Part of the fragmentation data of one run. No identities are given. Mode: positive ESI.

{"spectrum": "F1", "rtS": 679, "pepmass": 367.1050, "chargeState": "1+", "data": [
  {"mz": 57.0020, "intensity": 3.8},
  {"mz": 58.9410, "intensity": 9.3},
  {"mz": 80.9311, "intensity": 3.0},
  {"mz": 83.9971, "intensity": 4.9},
  {"mz": 85.1080, "intensity": 5.0},
  {"mz": 123.1460, "intensity": 7.9},
  {"mz": 143.1341, "intensity": 2.6},
  {"mz": 144.9331, "intensity": 3.8},
  {"mz": 177.0371, "intensity": 2.6},
  {"mz": 203.0480, "intensity": 100.0},
  {"mz": 226.0320, "intensity": 5.8},
  {"mz": 243.9350, "intensity": 17.7},
  {"mz": 279.1910, "intensity": 3.2},
  {"mz": 286.9740, "intensity": 2.9},
  {"mz": 303.0700, "intensity": 3.1},
  {"mz": 307.0500, "intensity": 6.8},
  {"mz": 325.9800, "intensity": 4.4},
  {"mz": 349.2090, "intensity": 7.2}
]}

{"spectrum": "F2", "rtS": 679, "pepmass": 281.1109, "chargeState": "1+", "data": [
  {"mz": 57.0030, "intensity": 48.2},
  {"mz": 69.0760, "intensity": 42.1},
  {"mz": 72.9581, "intensity": 57.1},
  {"mz": 81.0940, "intensity": 26.0},
  {"mz": 82.9970, "intensity": 23.1},
  {"mz": 85.0200, "intensity": 26.2},
  {"mz": 91.0700, "intensity": 66.1},
  {"mz": 94.9860, "intensity": 36.1},
  {"mz": 107.0310, "intensity": 46.5},
  {"mz": 117.0230, "intensity": 71.9},
  {"mz": 133.1240, "intensity": 45.0},
  {"mz": 147.0361, "intensity": 28.0},
  {"mz": 162.9361, "intensity": 50.8},
  {"mz": 163.9950, "intensity": 33.2},
  {"mz": 165.0741, "intensity": 79.6},
  {"mz": 263.2120, "intensity": 24.0},
  {"mz": 264.8430, "intensity": 50.4},
  {"mz": 266.9520, "intensity": 100.0}
]}

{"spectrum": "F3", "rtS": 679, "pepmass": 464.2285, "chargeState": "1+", "data": [
  {"mz": 73.0550, "intensity": 18.6},
  {"mz": 90.9931, "intensity": 19.3},
  {"mz": 119.0951, "intensity": 43.2},
  {"mz": 123.1260, "intensity": 13.9},
  {"mz": 133.0780, "intensity": 97.1},
  {"mz": 148.9990, "intensity": 44.7},
  {"mz": 151.0181, "intensity": 39.1},
  {"mz": 167.0551, "intensity": 29.0},
  {"mz": 171.0680, "intensity": 16.8},
  {"mz": 202.0960, "intensity": 28.5},
  {"mz": 224.9601, "intensity": 18.3},
  {"mz": 342.9680, "intensity": 52.7},
  {"mz": 359.0010, "intensity": 36.9},
  {"mz": 360.0660, "intensity": 31.3},
  {"mz": 360.7730, "intensity": 91.8},
  {"mz": 361.1590, "intensity": 100.0},
  {"mz": 430.9150, "intensity": 41.3},
  {"mz": 431.2641, "intensity": 37.5}
]}

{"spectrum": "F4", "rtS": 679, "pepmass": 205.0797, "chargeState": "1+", "data": [
  {"mz": 88.0390, "intensity": 2.7},
  {"mz": 95.0371, "intensity": 2.7},
  {"mz": 100.0460, "intensity": 5.3},
  {"mz": 106.1420, "intensity": 3.7},
  {"mz": 107.0311, "intensity": 3.7},
  {"mz": 120.0451, "intensity": 3.5},
  {"mz": 132.0290, "intensity": 3.7},
  {"mz": 134.0160, "intensity": 2.8},
  {"mz": 135.0451, "intensity": 3.6},
  {"mz": 136.0341, "intensity": 6.0},
  {"mz": 144.9681, "intensity": 2.7},
  {"mz": 148.9580, "intensity": 3.6},
  {"mz": 150.0560, "intensity": 14.4},
  {"mz": 160.1180, "intensity": 2.8},
  {"mz": 162.9530, "intensity": 4.1},
  {"mz": 164.0741, "intensity": 42.0},
  {"mz": 164.9650, "intensity": 100.0},
  {"mz": 191.0741, "intensity": 3.1}
]}

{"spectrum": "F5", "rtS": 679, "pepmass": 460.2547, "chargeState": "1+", "data": [
  {"mz": 73.0330, "intensity": 28.9},
  {"mz": 91.1110, "intensity": 35.1},
  {"mz": 119.1220, "intensity": 65.5},
  {"mz": 148.9880, "intensity": 76.3},
  {"mz": 150.0770, "intensity": 52.1},
  {"mz": 167.0161, "intensity": 60.0},
  {"mz": 167.9700, "intensity": 24.4},
  {"mz": 216.1211, "intensity": 63.6},
  {"mz": 221.0220, "intensity": 45.8},
  {"mz": 221.9970, "intensity": 46.2},
  {"mz": 225.0170, "intensity": 100.0},
  {"mz": 226.0830, "intensity": 86.5},
  {"mz": 239.0400, "intensity": 80.6},
  {"mz": 240.0580, "intensity": 49.7},
  {"mz": 246.1230, "intensity": 83.9},
  {"mz": 296.0540, "intensity": 24.2},
  {"mz": 298.8771, "intensity": 31.6},
  {"mz": 300.0700, "intensity": 70.5}
]}

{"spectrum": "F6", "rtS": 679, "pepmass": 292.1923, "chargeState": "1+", "data": [
  {"mz": 56.9310, "intensity": 27.5},
  {"mz": 81.1131, "intensity": 31.4},
  {"mz": 95.1240, "intensity": 24.4},
  {"mz": 98.9570, "intensity": 21.7},
  {"mz": 101.9990, "intensity": 20.4},
  {"mz": 104.9271, "intensity": 21.0},
  {"mz": 106.0230, "intensity": 26.4},
  {"mz": 110.0271, "intensity": 20.3},
  {"mz": 120.9960, "intensity": 80.7},
  {"mz": 123.0730, "intensity": 100.0},
  {"mz": 142.9321, "intensity": 50.7},
  {"mz": 168.9800, "intensity": 20.3},
  {"mz": 197.7930, "intensity": 23.5},
  {"mz": 202.1600, "intensity": 29.2},
  {"mz": 229.1160, "intensity": 23.4},
  {"mz": 232.2030, "intensity": 22.8},
  {"mz": 233.0670, "intensity": 23.0},
  {"mz": 249.9960, "intensity": 21.5}
]}

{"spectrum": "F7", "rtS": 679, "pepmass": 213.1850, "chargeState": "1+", "data": [
  {"mz": 54.9590, "intensity": 38.7},
  {"mz": 56.9641, "intensity": 62.6},
  {"mz": 69.0421, "intensity": 100.0},
  {"mz": 80.9940, "intensity": 26.4},
  {"mz": 83.0760, "intensity": 35.1},
  {"mz": 85.0781, "intensity": 22.8},
  {"mz": 93.1210, "intensity": 23.8},
  {"mz": 94.9910, "intensity": 45.8},
  {"mz": 97.0800, "intensity": 47.7},
  {"mz": 99.0420, "intensity": 32.8},
  {"mz": 121.0040, "intensity": 35.2},
  {"mz": 129.0951, "intensity": 27.8},
  {"mz": 130.9841, "intensity": 33.9},
  {"mz": 135.1131, "intensity": 26.3},
  {"mz": 149.0991, "intensity": 30.9},
  {"mz": 153.0271, "intensity": 23.3},
  {"mz": 157.0061, "intensity": 41.5},
  {"mz": 167.1070, "intensity": 24.0}
]}

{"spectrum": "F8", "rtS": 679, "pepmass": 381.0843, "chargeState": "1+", "data": [
  {"mz": 56.9110, "intensity": 6.4},
  {"mz": 68.9570, "intensity": 5.9},
  {"mz": 83.0590, "intensity": 8.2},
  {"mz": 99.1350, "intensity": 5.1},
  {"mz": 143.0531, "intensity": 7.1},
  {"mz": 164.9870, "intensity": 49.6},
  {"mz": 179.0170, "intensity": 5.5},
  {"mz": 188.8421, "intensity": 5.7},
  {"mz": 193.0571, "intensity": 5.8},
  {"mz": 202.0211, "intensity": 7.3},
  {"mz": 216.9360, "intensity": 100.0},
  {"mz": 232.9401, "intensity": 18.4},
  {"mz": 248.9931, "intensity": 8.3},
  {"mz": 299.1861, "intensity": 6.5},
  {"mz": 317.1840, "intensity": 5.0},
  {"mz": 321.1051, "intensity": 5.7},
  {"mz": 362.9960, "intensity": 31.7},
  {"mz": 363.4470, "intensity": 6.4}
]}

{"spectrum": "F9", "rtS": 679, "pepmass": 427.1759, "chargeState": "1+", "data": [
  {"mz": 56.9590, "intensity": 9.0},
  {"mz": 71.0340, "intensity": 14.5},
  {"mz": 80.9871, "intensity": 2.8},
  {"mz": 97.0890, "intensity": 2.8},
  {"mz": 121.1301, "intensity": 13.2},
  {"mz": 133.0531, "intensity": 5.9},
  {"mz": 139.1060, "intensity": 28.3},
  {"mz": 148.9951, "intensity": 2.5},
  {"mz": 157.0721, "intensity": 2.1},
  {"mz": 167.1140, "intensity": 2.3},
  {"mz": 185.0681, "intensity": 26.5},
  {"mz": 202.2260, "intensity": 2.5},
  {"mz": 203.0960, "intensity": 100.0},
  {"mz": 427.1740, "intensity": 7.2}
]}

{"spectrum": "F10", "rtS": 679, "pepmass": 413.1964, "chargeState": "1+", "data": [
  {"mz": 80.9911, "intensity": 9.1},
  {"mz": 83.0040, "intensity": 9.9},
  {"mz": 85.0240, "intensity": 11.4},
  {"mz": 107.0370, "intensity": 10.2},
  {"mz": 115.0780, "intensity": 9.4},
  {"mz": 119.0410, "intensity": 23.7},
  {"mz": 123.0231, "intensity": 20.4},
  {"mz": 129.0990, "intensity": 15.8},
  {"mz": 133.0690, "intensity": 100.0},
  {"mz": 134.9130, "intensity": 10.1},
  {"mz": 146.9620, "intensity": 12.3},
  {"mz": 148.9981, "intensity": 14.2},
  {"mz": 236.9601, "intensity": 9.1},
  {"mz": 297.0681, "intensity": 9.2},
  {"mz": 301.1140, "intensity": 20.9},
  {"mz": 353.0930, "intensity": 10.2},
  {"mz": 367.0210, "intensity": 9.3},
  {"mz": 395.2220, "intensity": 14.8}
]}

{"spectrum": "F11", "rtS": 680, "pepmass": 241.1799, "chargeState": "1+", "data": [
  {"mz": 54.9580, "intensity": 84.8},
  {"mz": 56.9551, "intensity": 100.0},
  {"mz": 69.0650, "intensity": 87.2},
  {"mz": 71.0501, "intensity": 32.5},
  {"mz": 81.0251, "intensity": 30.7},
  {"mz": 83.0030, "intensity": 60.3},
  {"mz": 85.0750, "intensity": 48.7},
  {"mz": 95.0700, "intensity": 33.5},
  {"mz": 105.0551, "intensity": 29.4},
  {"mz": 107.0300, "intensity": 54.6},
  {"mz": 121.1230, "intensity": 38.6},
  {"mz": 135.1101, "intensity": 32.5},
  {"mz": 153.0941, "intensity": 34.5},
  {"mz": 180.9850, "intensity": 40.6},
  {"mz": 195.0880, "intensity": 30.0},
  {"mz": 199.0710, "intensity": 30.8},
  {"mz": 213.0210, "intensity": 41.6},
  {"mz": 222.9601, "intensity": 63.4}
]}

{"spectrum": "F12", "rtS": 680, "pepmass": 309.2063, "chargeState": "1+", "data": [
  {"mz": 56.9430, "intensity": 12.3},
  {"mz": 58.9501, "intensity": 100.0},
  {"mz": 81.0760, "intensity": 4.8},
  {"mz": 85.0700, "intensity": 5.5},
  {"mz": 117.0660, "intensity": 5.8},
  {"mz": 121.1600, "intensity": 4.4},
  {"mz": 123.0390, "intensity": 42.7},
  {"mz": 135.0520, "intensity": 3.8},
  {"mz": 145.0880, "intensity": 4.1},
  {"mz": 150.9630, "intensity": 4.2},
  {"mz": 161.0360, "intensity": 4.0},
  {"mz": 164.8901, "intensity": 5.6},
  {"mz": 202.0710, "intensity": 6.5},
  {"mz": 213.0821, "intensity": 8.1},
  {"mz": 221.1720, "intensity": 3.5},
  {"mz": 235.1870, "intensity": 4.7},
  {"mz": 249.0811, "intensity": 7.1},
  {"mz": 291.1310, "intensity": 7.7}
]}

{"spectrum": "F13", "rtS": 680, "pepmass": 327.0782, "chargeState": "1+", "data": [
  {"mz": 73.0750, "intensity": 7.5},
  {"mz": 84.9900, "intensity": 10.5},
  {"mz": 99.0040, "intensity": 22.5},
  {"mz": 102.0540, "intensity": 5.5},
  {"mz": 122.9130, "intensity": 6.2},
  {"mz": 145.1181, "intensity": 4.9},
  {"mz": 154.0771, "intensity": 7.7},
  {"mz": 184.0841, "intensity": 6.7},
  {"mz": 196.1240, "intensity": 6.1},
  {"mz": 202.0970, "intensity": 10.6},
  {"mz": 216.2110, "intensity": 8.6},
  {"mz": 221.1080, "intensity": 94.2},
  {"mz": 225.0361, "intensity": 37.5},
  {"mz": 228.0840, "intensity": 7.3},
  {"mz": 239.1020, "intensity": 100.0},
  {"mz": 265.0421, "intensity": 6.1},
  {"mz": 293.0280, "intensity": 5.8},
  {"mz": 310.0970, "intensity": 13.2}
]}

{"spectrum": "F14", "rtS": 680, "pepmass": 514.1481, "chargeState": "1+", "data": [
  {"mz": 83.0090, "intensity": 8.0},
  {"mz": 100.0680, "intensity": 56.8},
  {"mz": 102.1041, "intensity": 12.5},
  {"mz": 123.1291, "intensity": 28.6},
  {"mz": 184.1490, "intensity": 18.1},
  {"mz": 188.9750, "intensity": 7.1},
  {"mz": 201.9541, "intensity": 6.2},
  {"mz": 216.1490, "intensity": 6.6},
  {"mz": 217.2370, "intensity": 7.7},
  {"mz": 246.1560, "intensity": 8.0},
  {"mz": 398.1891, "intensity": 7.9},
  {"mz": 406.9760, "intensity": 6.3},
  {"mz": 437.2841, "intensity": 11.5},
  {"mz": 439.0710, "intensity": 11.5},
  {"mz": 465.8981, "intensity": 8.5},
  {"mz": 466.9910, "intensity": 7.6},
  {"mz": 468.1120, "intensity": 100.0},
  {"mz": 485.2870, "intensity": 6.5}
]}

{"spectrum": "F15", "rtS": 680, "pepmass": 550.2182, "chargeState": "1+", "data": [
  {"mz": 166.9921, "intensity": 35.6},
  {"mz": 221.2690, "intensity": 64.3},
  {"mz": 221.9230, "intensity": 45.9},
  {"mz": 222.2731, "intensity": 45.5},
  {"mz": 223.0610, "intensity": 48.0},
  {"mz": 225.0330, "intensity": 58.0},
  {"mz": 225.9860, "intensity": 35.2},
  {"mz": 227.0221, "intensity": 44.1},
  {"mz": 228.0421, "intensity": 32.3},
  {"mz": 239.0750, "intensity": 87.0},
  {"mz": 240.1201, "intensity": 100.0},
  {"mz": 241.0941, "intensity": 75.4},
  {"mz": 242.0950, "intensity": 56.9},
  {"mz": 295.0450, "intensity": 34.4},
  {"mz": 296.0990, "intensity": 46.0},
  {"mz": 300.0640, "intensity": 43.8},
  {"mz": 372.1991, "intensity": 41.7},
  {"mz": 493.0031, "intensity": 35.2}
]}

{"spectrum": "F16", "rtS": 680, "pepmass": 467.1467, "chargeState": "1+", "data": [
  {"mz": 123.1270, "intensity": 4.2},
  {"mz": 132.9880, "intensity": 3.7},
  {"mz": 181.0260, "intensity": 5.1},
  {"mz": 293.0730, "intensity": 2.3},
  {"mz": 329.2281, "intensity": 2.6},
  {"mz": 335.2900, "intensity": 3.5},
  {"mz": 337.1600, "intensity": 8.4},
  {"mz": 338.0050, "intensity": 7.8},
  {"mz": 393.1640, "intensity": 22.6},
  {"mz": 394.0800, "intensity": 100.0},
  {"mz": 411.1080, "intensity": 4.2},
  {"mz": 414.2921, "intensity": 3.4},
  {"mz": 450.1720, "intensity": 18.6}
]}

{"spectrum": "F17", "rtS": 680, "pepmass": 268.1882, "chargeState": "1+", "data": [
  {"mz": 54.9960, "intensity": 9.4},
  {"mz": 56.9901, "intensity": 16.7},
  {"mz": 58.9520, "intensity": 12.1},
  {"mz": 67.0100, "intensity": 8.4},
  {"mz": 70.9490, "intensity": 8.3},
  {"mz": 82.9851, "intensity": 11.1},
  {"mz": 85.0151, "intensity": 11.1},
  {"mz": 95.0611, "intensity": 15.4},
  {"mz": 97.0610, "intensity": 7.8},
  {"mz": 135.9731, "intensity": 8.3},
  {"mz": 137.9490, "intensity": 6.2},
  {"mz": 170.1920, "intensity": 7.3},
  {"mz": 177.1170, "intensity": 11.6},
  {"mz": 209.9261, "intensity": 7.1},
  {"mz": 212.0470, "intensity": 6.2},
  {"mz": 222.1000, "intensity": 6.8},
  {"mz": 240.2150, "intensity": 10.1},
  {"mz": 250.0730, "intensity": 100.0}
]}

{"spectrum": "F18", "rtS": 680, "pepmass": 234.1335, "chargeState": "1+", "data": [
  {"mz": 44.9040, "intensity": 21.8},
  {"mz": 54.9851, "intensity": 14.9},
  {"mz": 56.9850, "intensity": 14.1},
  {"mz": 57.9670, "intensity": 7.2},
  {"mz": 83.0071, "intensity": 21.3},
  {"mz": 89.0170, "intensity": 10.0},
  {"mz": 99.0700, "intensity": 6.7},
  {"mz": 100.9631, "intensity": 12.3},
  {"mz": 111.0520, "intensity": 53.6},
  {"mz": 129.1140, "intensity": 14.3},
  {"mz": 147.0320, "intensity": 6.7},
  {"mz": 155.0240, "intensity": 59.5},
  {"mz": 172.9890, "intensity": 100.0},
  {"mz": 199.1030, "intensity": 12.2},
  {"mz": 205.9070, "intensity": 8.0},
  {"mz": 215.9350, "intensity": 10.2},
  {"mz": 216.2440, "intensity": 8.9},
  {"mz": 217.0700, "intensity": 76.9}
]}

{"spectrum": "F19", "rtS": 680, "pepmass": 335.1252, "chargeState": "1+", "data": [
  {"mz": 56.9600, "intensity": 38.1},
  {"mz": 80.9451, "intensity": 23.6},
  {"mz": 84.0540, "intensity": 31.5},
  {"mz": 100.1061, "intensity": 28.8},
  {"mz": 120.9531, "intensity": 100.0},
  {"mz": 122.0640, "intensity": 90.2},
  {"mz": 122.9650, "intensity": 36.3},
  {"mz": 143.1201, "intensity": 27.0},
  {"mz": 148.8961, "intensity": 88.8},
  {"mz": 149.9351, "intensity": 49.1},
  {"mz": 150.9510, "intensity": 32.3},
  {"mz": 202.1750, "intensity": 26.6},
  {"mz": 207.0991, "intensity": 28.1},
  {"mz": 215.9970, "intensity": 23.9},
  {"mz": 237.2621, "intensity": 32.4},
  {"mz": 245.1810, "intensity": 24.3},
  {"mz": 259.2390, "intensity": 28.5},
  {"mz": 275.8580, "intensity": 50.4}
]}

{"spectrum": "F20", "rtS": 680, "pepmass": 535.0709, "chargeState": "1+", "data": [
  {"mz": 61.9490, "intensity": 3.3},
  {"mz": 73.0320, "intensity": 4.7},
  {"mz": 91.0300, "intensity": 4.8},
  {"mz": 148.9830, "intensity": 15.3},
  {"mz": 166.9030, "intensity": 13.3},
  {"mz": 184.1140, "intensity": 3.9},
  {"mz": 216.0680, "intensity": 3.8},
  {"mz": 221.2011, "intensity": 3.4},
  {"mz": 223.0750, "intensity": 3.6},
  {"mz": 239.0531, "intensity": 7.5},
  {"mz": 281.0520, "intensity": 14.6},
  {"mz": 283.0511, "intensity": 2.7},
  {"mz": 297.0580, "intensity": 3.0},
  {"mz": 298.9720, "intensity": 100.0},
  {"mz": 344.9330, "intensity": 9.3},
  {"mz": 358.9471, "intensity": 12.4},
  {"mz": 415.0221, "intensity": 31.8},
  {"mz": 503.1021, "intensity": 10.1}
]}

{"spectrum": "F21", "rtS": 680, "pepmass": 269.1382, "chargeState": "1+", "data": [
  {"mz": 54.9350, "intensity": 39.2},
  {"mz": 56.9140, "intensity": 19.5},
  {"mz": 68.9410, "intensity": 7.2},
  {"mz": 70.0530, "intensity": 6.4},
  {"mz": 70.9761, "intensity": 27.7},
  {"mz": 81.0270, "intensity": 7.3},
  {"mz": 83.0550, "intensity": 8.2},
  {"mz": 85.1030, "intensity": 7.2},
  {"mz": 95.0411, "intensity": 15.5},
  {"mz": 97.1100, "intensity": 6.1},
  {"mz": 99.0860, "intensity": 100.0},
  {"mz": 100.0680, "intensity": 40.2},
  {"mz": 110.9710, "intensity": 8.1},
  {"mz": 123.0980, "intensity": 12.8},
  {"mz": 158.1980, "intensity": 28.8},
  {"mz": 214.1720, "intensity": 8.9},
  {"mz": 228.1250, "intensity": 12.4},
  {"mz": 251.8930, "intensity": 6.0}
]}

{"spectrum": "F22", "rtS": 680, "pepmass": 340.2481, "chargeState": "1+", "data": [
  {"mz": 56.9670, "intensity": 12.4},
  {"mz": 58.9260, "intensity": 9.0},
  {"mz": 59.9100, "intensity": 18.3},
  {"mz": 84.9581, "intensity": 46.2},
  {"mz": 87.0110, "intensity": 9.9},
  {"mz": 95.0070, "intensity": 8.5},
  {"mz": 100.0810, "intensity": 13.3},
  {"mz": 109.1151, "intensity": 11.1},
  {"mz": 123.0550, "intensity": 13.3},
  {"mz": 133.0281, "intensity": 8.5},
  {"mz": 179.1641, "intensity": 8.0},
  {"mz": 202.0980, "intensity": 8.1},
  {"mz": 210.0171, "intensity": 12.5},
  {"mz": 213.2251, "intensity": 13.7},
  {"mz": 280.1351, "intensity": 8.1},
  {"mz": 295.9200, "intensity": 8.0},
  {"mz": 322.3470, "intensity": 24.4},
  {"mz": 340.2510, "intensity": 100.0}
]}

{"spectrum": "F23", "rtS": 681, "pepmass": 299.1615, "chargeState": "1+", "data": [
  {"mz": 54.9170, "intensity": 4.5},
  {"mz": 56.9701, "intensity": 10.3},
  {"mz": 80.9280, "intensity": 5.8},
  {"mz": 117.0551, "intensity": 8.4},
  {"mz": 133.0891, "intensity": 10.5},
  {"mz": 134.0780, "intensity": 4.4},
  {"mz": 135.0421, "intensity": 9.7},
  {"mz": 162.9621, "intensity": 4.3},
  {"mz": 165.0051, "intensity": 14.9},
  {"mz": 166.9710, "intensity": 3.9},
  {"mz": 195.0470, "intensity": 5.6},
  {"mz": 227.0590, "intensity": 4.7},
  {"mz": 229.0150, "intensity": 5.7},
  {"mz": 239.1260, "intensity": 4.0},
  {"mz": 253.1331, "intensity": 5.1},
  {"mz": 281.0991, "intensity": 100.0},
  {"mz": 283.0150, "intensity": 8.9},
  {"mz": 284.9010, "intensity": 3.9}
]}

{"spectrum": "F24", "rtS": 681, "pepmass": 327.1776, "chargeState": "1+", "data": [
  {"mz": 56.9771, "intensity": 7.3},
  {"mz": 71.0851, "intensity": 4.2},
  {"mz": 83.0850, "intensity": 3.4},
  {"mz": 94.9790, "intensity": 10.7},
  {"mz": 99.0011, "intensity": 100.0},
  {"mz": 121.1180, "intensity": 4.8},
  {"mz": 137.0430, "intensity": 4.8},
  {"mz": 152.9720, "intensity": 14.4},
  {"mz": 171.0880, "intensity": 4.0},
  {"mz": 174.9060, "intensity": 13.7},
  {"mz": 183.1171, "intensity": 3.4},
  {"mz": 215.0790, "intensity": 9.2},
  {"mz": 229.2420, "intensity": 4.2},
  {"mz": 233.0600, "intensity": 23.7},
  {"mz": 250.9160, "intensity": 13.2},
  {"mz": 271.0271, "intensity": 4.9},
  {"mz": 281.0891, "intensity": 4.4},
  {"mz": 309.0460, "intensity": 3.8}
]}

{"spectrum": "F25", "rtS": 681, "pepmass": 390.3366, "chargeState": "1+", "data": [
  {"mz": 56.9870, "intensity": 9.5},
  {"mz": 71.0730, "intensity": 15.3},
  {"mz": 84.0381, "intensity": 2.7},
  {"mz": 123.1510, "intensity": 9.7},
  {"mz": 143.1270, "intensity": 5.6},
  {"mz": 144.9630, "intensity": 2.5},
  {"mz": 149.0081, "intensity": 100.0},
  {"mz": 158.9160, "intensity": 3.0},
  {"mz": 167.0180, "intensity": 9.7},
  {"mz": 184.1260, "intensity": 3.3},
  {"mz": 202.1190, "intensity": 11.8},
  {"mz": 216.1540, "intensity": 8.3},
  {"mz": 245.1600, "intensity": 2.1},
  {"mz": 284.2990, "intensity": 5.0},
  {"mz": 284.7520, "intensity": 4.6},
  {"mz": 285.2440, "intensity": 2.5},
  {"mz": 291.2220, "intensity": 2.7},
  {"mz": 373.1690, "intensity": 2.5}
]}

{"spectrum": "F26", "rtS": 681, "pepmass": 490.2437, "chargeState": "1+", "data": [
  {"mz": 86.1100, "intensity": 8.7},
  {"mz": 87.0671, "intensity": 8.0},
  {"mz": 99.0640, "intensity": 50.5},
  {"mz": 114.9540, "intensity": 8.5},
  {"mz": 119.0800, "intensity": 100.0},
  {"mz": 120.0840, "intensity": 18.4},
  {"mz": 123.0910, "intensity": 12.8},
  {"mz": 129.0351, "intensity": 11.2},
  {"mz": 133.0650, "intensity": 15.1},
  {"mz": 135.0611, "intensity": 16.2},
  {"mz": 150.9711, "intensity": 10.3},
  {"mz": 169.2170, "intensity": 7.9},
  {"mz": 177.1000, "intensity": 10.6},
  {"mz": 246.0801, "intensity": 12.0},
  {"mz": 414.7851, "intensity": 7.8},
  {"mz": 419.9060, "intensity": 9.4},
  {"mz": 472.0310, "intensity": 7.8},
  {"mz": 472.7621, "intensity": 9.9}
]}

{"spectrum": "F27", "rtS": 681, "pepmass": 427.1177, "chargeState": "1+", "data": [
  {"mz": 56.9600, "intensity": 8.5},
  {"mz": 71.0181, "intensity": 14.0},
  {"mz": 80.9751, "intensity": 3.3},
  {"mz": 97.0680, "intensity": 2.9},
  {"mz": 111.1180, "intensity": 2.4},
  {"mz": 121.0850, "intensity": 14.2},
  {"mz": 133.0620, "intensity": 6.8},
  {"mz": 139.1001, "intensity": 29.1},
  {"mz": 149.0450, "intensity": 3.0},
  {"mz": 157.0900, "intensity": 2.5},
  {"mz": 167.0910, "intensity": 2.0},
  {"mz": 185.0901, "intensity": 28.6},
  {"mz": 203.1550, "intensity": 100.0},
  {"mz": 409.0490, "intensity": 2.8}
]}

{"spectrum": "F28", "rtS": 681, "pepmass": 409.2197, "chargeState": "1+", "data": [
  {"mz": 68.9481, "intensity": 13.6},
  {"mz": 102.0800, "intensity": 13.7},
  {"mz": 106.9350, "intensity": 14.7},
  {"mz": 111.0530, "intensity": 15.6},
  {"mz": 123.0880, "intensity": 27.2},
  {"mz": 133.1181, "intensity": 25.6},
  {"mz": 148.9230, "intensity": 14.1},
  {"mz": 217.9550, "intensity": 14.0},
  {"mz": 220.9841, "intensity": 15.3},
  {"mz": 228.9300, "intensity": 100.0},
  {"mz": 237.0661, "intensity": 14.2},
  {"mz": 253.0801, "intensity": 14.2},
  {"mz": 271.0880, "intensity": 71.1},
  {"mz": 279.0250, "intensity": 18.2},
  {"mz": 348.9650, "intensity": 37.2},
  {"mz": 363.2241, "intensity": 12.5},
  {"mz": 369.9081, "intensity": 21.9},
  {"mz": 391.2050, "intensity": 28.5}
]}

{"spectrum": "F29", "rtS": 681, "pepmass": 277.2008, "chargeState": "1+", "data": [
  {"mz": 56.9570, "intensity": 63.8},
  {"mz": 95.1000, "intensity": 13.3},
  {"mz": 133.0350, "intensity": 22.3},
  {"mz": 137.0410, "intensity": 17.3},
  {"mz": 149.0401, "intensity": 13.2},
  {"mz": 156.9670, "intensity": 22.3},
  {"mz": 159.0250, "intensity": 24.1},
  {"mz": 161.1270, "intensity": 30.6},
  {"mz": 164.9260, "intensity": 24.7},
  {"mz": 171.0461, "intensity": 49.3},
  {"mz": 174.9050, "intensity": 13.8},
  {"mz": 178.9780, "intensity": 18.1},
  {"mz": 183.0460, "intensity": 14.1},
  {"mz": 193.0980, "intensity": 20.8},
  {"mz": 203.0551, "intensity": 24.9},
  {"mz": 217.0390, "intensity": 22.2},
  {"mz": 221.0520, "intensity": 89.9},
  {"mz": 235.1980, "intensity": 100.0}
]}

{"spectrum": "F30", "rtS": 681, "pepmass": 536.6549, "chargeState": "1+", "data": [
  {"mz": 80.9950, "intensity": 17.7},
  {"mz": 104.1200, "intensity": 19.5},
  {"mz": 123.1640, "intensity": 100.0},
  {"mz": 183.8140, "intensity": 17.3},
  {"mz": 184.1160, "intensity": 28.3},
  {"mz": 202.0391, "intensity": 64.9},
  {"mz": 216.0600, "intensity": 83.5},
  {"mz": 260.0860, "intensity": 24.1},
  {"mz": 284.0800, "intensity": 19.1},
  {"mz": 285.2200, "intensity": 19.1},
  {"mz": 308.1160, "intensity": 21.6},
  {"mz": 335.0780, "intensity": 16.8},
  {"mz": 398.3591, "intensity": 47.5},
  {"mz": 414.1771, "intensity": 67.4},
  {"mz": 450.6501, "intensity": 44.8},
  {"mz": 465.3040, "intensity": 35.5},
  {"mz": 469.8390, "intensity": 19.0},
  {"mz": 485.2281, "intensity": 26.2}
]}

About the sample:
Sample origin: Homo sapiens
MS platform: Orbitrap Eclipse
Material: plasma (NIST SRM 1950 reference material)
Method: MS/MS in quadrupole linear ion trap
Dataset: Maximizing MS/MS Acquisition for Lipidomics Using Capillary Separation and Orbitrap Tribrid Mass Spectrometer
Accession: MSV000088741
